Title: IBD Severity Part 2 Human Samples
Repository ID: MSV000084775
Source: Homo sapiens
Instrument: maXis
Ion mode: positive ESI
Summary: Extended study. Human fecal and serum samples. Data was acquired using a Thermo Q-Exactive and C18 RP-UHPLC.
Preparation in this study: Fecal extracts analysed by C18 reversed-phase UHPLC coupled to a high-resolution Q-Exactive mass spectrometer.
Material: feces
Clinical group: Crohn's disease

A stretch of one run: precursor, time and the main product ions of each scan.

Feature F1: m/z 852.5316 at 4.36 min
852.510: 100

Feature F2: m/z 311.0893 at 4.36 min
65.039: 4 / 92.050: 34 / 93.055: 5 / 99.056: 5 / 108.045: 64 / 109.049: 5 / 127.051: 6 / 141.054: 9 / 154.061: 12 / 155.069: 7 / 156.012: 28 / 156.078: 100 / 157.050: 4 / 157.080: 8 / 173.059: 9 / 218.023: 6 / 245.105: 7

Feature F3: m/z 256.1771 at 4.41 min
152.063: 54 / 153.066: 6 / 165.071: 50 / 166.078: 21 / 167.086: 100 / 168.091: 10

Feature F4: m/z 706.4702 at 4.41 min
554.609: 19 / 622.022: 40 / 635.768: 22 / 644.011: 100 / 645.002: 31 / 704.439: 39

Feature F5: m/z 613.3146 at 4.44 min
159.095: 5 / 202.085: 8 / 213.093: 3 / 313.153: 7 / 321.156: 5 / 323.163: 3 / 325.155: 16 / 343.165: 9 / 365.147: 100 / 366.153: 16 / 399.126: 4 / 446.244: 4 / 482.245: 3 / 489.231: 5 / 490.228: 14 / 491.233: 5

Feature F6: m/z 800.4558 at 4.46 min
217.119: 100 / 218.124: 10 / 288.155: 11 / 470.261: 7 / 508.276: 6 / 583.342: 9 / 622.021: 8 / 644.368: 6 / 691.886: 8

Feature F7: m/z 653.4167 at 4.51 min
126.055: 35 / 138.055: 59 / 139.059: 7 / 144.067: 18 / 168.066: 43 / 186.076: 44 / 204.087: 100 / 205.090: 15 / 215.182: 3 / 307.221: 3 / 340.273: 4 / 412.277: 4 / 414.307: 5 / 432.307: 3 / 544.472: 4

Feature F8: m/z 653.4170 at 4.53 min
76.041: 5 / 126.056: 30 / 138.055: 66 / 139.060: 8 / 144.065: 20 / 147.115: 13 / 168.067: 32 / 186.077: 42 / 204.086: 100 / 205.094: 8 / 212.133: 5 / 222.095: 14 / 233.163: 7 / 414.295: 7 / 526.201: 8 / 526.960: 7 / 527.200: 8 / 531.101: 5 / 536.965: 5 / 601.248: 6

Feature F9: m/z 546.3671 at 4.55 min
110.073: 29 / 156.078: 100 / 157.081: 7 / 158.080: 3 / 295.206: 3 / 319.246: 6 / 337.255: 12 / 446.323: 8 / 447.317: 3 / 492.324: 32 / 493.329: 9 / 510.335: 36 / 511.340: 13 / 512.333: 3 / 528.341: 25 / 529.352: 8

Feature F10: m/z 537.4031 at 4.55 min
129.104: 29 / 130.088: 26 / 147.113: 55 / 199.148: 12 / 209.136: 24 / 213.166: 19 / 319.245: 26 / 337.255: 54 / 411.222: 22 / 429.229: 19 / 447.244: 31 / 465.252: 21 / 466.257: 16 / 483.267: 17 / 483.356: 100 / 484.268: 11 / 484.362: 39 / 501.368: 83 / 502.376: 28 / 503.370: 11 / 519.382: 61 / 520.385: 11

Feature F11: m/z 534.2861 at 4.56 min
84.082: 20 / 129.103: 35 / 130.086: 36 / 147.117: 23 / 199.147: 12 / 209.134: 10 / 227.142: 14 / 337.252: 28 / 338.262: 15 / 411.225: 22 / 429.239: 49 / 430.236: 14 / 447.245: 52 / 448.245: 28 / 465.252: 51 / 483.268: 24 / 483.359: 100 / 484.265: 19 / 501.368: 58 / 502.379: 18 / 511.259: 16 / 519.382: 38

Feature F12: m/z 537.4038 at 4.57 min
121.102: 14 / 129.103: 63 / 130.088: 20 / 147.115: 39 / 213.165: 15 / 229.158: 16 / 337.254: 84 / 338.259: 14 / 411.226: 32 / 429.233: 22 / 447.246: 41 / 448.245: 16 / 465.250: 16 / 466.251: 20 / 483.261: 16 / 483.358: 100 / 484.304: 18 / 484.362: 28 / 501.368: 59 / 502.368: 16 / 519.380: 45 / 520.384: 24
